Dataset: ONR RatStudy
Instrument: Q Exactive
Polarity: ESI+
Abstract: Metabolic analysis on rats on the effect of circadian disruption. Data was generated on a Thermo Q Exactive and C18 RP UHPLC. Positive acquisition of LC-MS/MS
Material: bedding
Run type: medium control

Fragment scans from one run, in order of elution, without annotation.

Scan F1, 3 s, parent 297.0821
mass/charge  I
60.9020      14
73.0471      13
89.1235      12
91.0575      25
95.0105      13
96.9964      13
153.9947     14
232.9277     100
250.9382     49
256.9085     16
266.9988     15
283.0291     67

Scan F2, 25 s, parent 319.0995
mass/charge  I
56.9651      2
63.0246      2
72.0815      2
85.0285      3
97.0284      2
107.0488     2
123.0437     15
126.0550     2
130.0501     2
141.0551     2
157.0480     3
174.9916     2
201.1248     2
221.0812     3
287.0731     72
288.0779     4
289.8920     2
319.0998     100

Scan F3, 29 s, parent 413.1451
mass/charge  I
104.0545     6
108.8552     5
140.0681     32
250.0793     6
251.0891     8
325.9693     7
336.7270     7
368.4542     6
413.1432     100

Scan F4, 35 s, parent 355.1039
mass/charge  I
52.9303      3
73.0475      4
91.0573      9
140.0680     6
161.0964     14
177.0916     6
192.0393     23
224.9253     4
249.1857     9
285.0103     5
313.8921     4
355.1003     100

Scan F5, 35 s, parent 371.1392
mass/charge  I
73.0471      41
75.0013      4
91.0575      100
99.0441      4
101.0600     6
111.0441     6
112.9541     4
129.0548     16
135.9119     4
140.0681     6
147.0657     6
147.8404     4
205.0471     92
206.0519     5
207.1569     5
239.7288     4
266.0761     63
267.0833     6
268.9772     6
285.0098     51
286.0117     9
299.0614     7
339.1042     40
355.0693     32
356.0741     6

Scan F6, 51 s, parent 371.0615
mass/charge  I
56.9652      4
73.0471      37
84.9598      6
91.0575      100
128.9855     6
140.9857     16
143.0020     6
158.9966     16
161.0122     5
174.9915     6
186.9920     12
205.0024     5
217.0020     29
219.0176     27
235.0120     30
237.0275     26
249.0434     16
267.0548     23
268.9780     5
285.0094     44
286.0094     12
299.0636     4
325.0593     65
326.0628     12
343.0714     30
344.0746     4
355.0692     29
356.0705     14

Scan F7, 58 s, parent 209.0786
mass/charge  I
55.0183      1
56.9653      1
84.9599      25
87.0441      2
95.0856      1
97.0647      2
99.0437      1
102.9704     4
111.0806     1
125.9861     5
143.9971     9
149.0600     1
149.0966     1
149.1318     1
150.0659     1
161.0487     1
163.0399     1
168.0767     2
169.0159     1
174.9859     1
176.9802     1
184.9694     7
185.9706     1
186.9654     3
187.0277     4
203.9382     1
205.0387     3
209.0787     100

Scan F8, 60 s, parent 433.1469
mass/charge  I
57.0705      6
71.0859      6
85.1011      5
149.0231     5
175.0365     11
433.1471     100

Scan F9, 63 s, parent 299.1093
mass/charge  I
89.0596      3
136.0624     21
270.9248     3
284.0987     4
299.1094     100

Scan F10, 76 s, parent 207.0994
mass/charge  I
56.9654      2
73.0652      8
84.9599      100
102.9704     14
120.9807     3
125.9864     21
127.0754     2
133.0642     2
137.0595     3
141.9777     3
143.9969     47
145.0864     2
149.0599     2
161.0600     2
162.0078     2
174.9848     6
184.9695     37
200.0504     1
207.0994     32

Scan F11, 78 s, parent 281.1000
mass/charge  I
69.8855      4
84.9595      9
102.9703     6
149.0236     12
150.0260     8
194.9961     9
200.9193     5
213.0070     100
231.0179     35
236.0220     10
241.0020     8
249.0725     6
259.0139     9
281.0992     78

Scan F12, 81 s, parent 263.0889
mass/charge  I
84.9599      10
90.9765      7
115.0388     10
163.0884     5
181.0863     6
190.0500     8
193.0427     8
194.9969     7
213.0070     100
223.0948     7
231.0183     27
232.0603     57
240.9101     7
263.0885     52
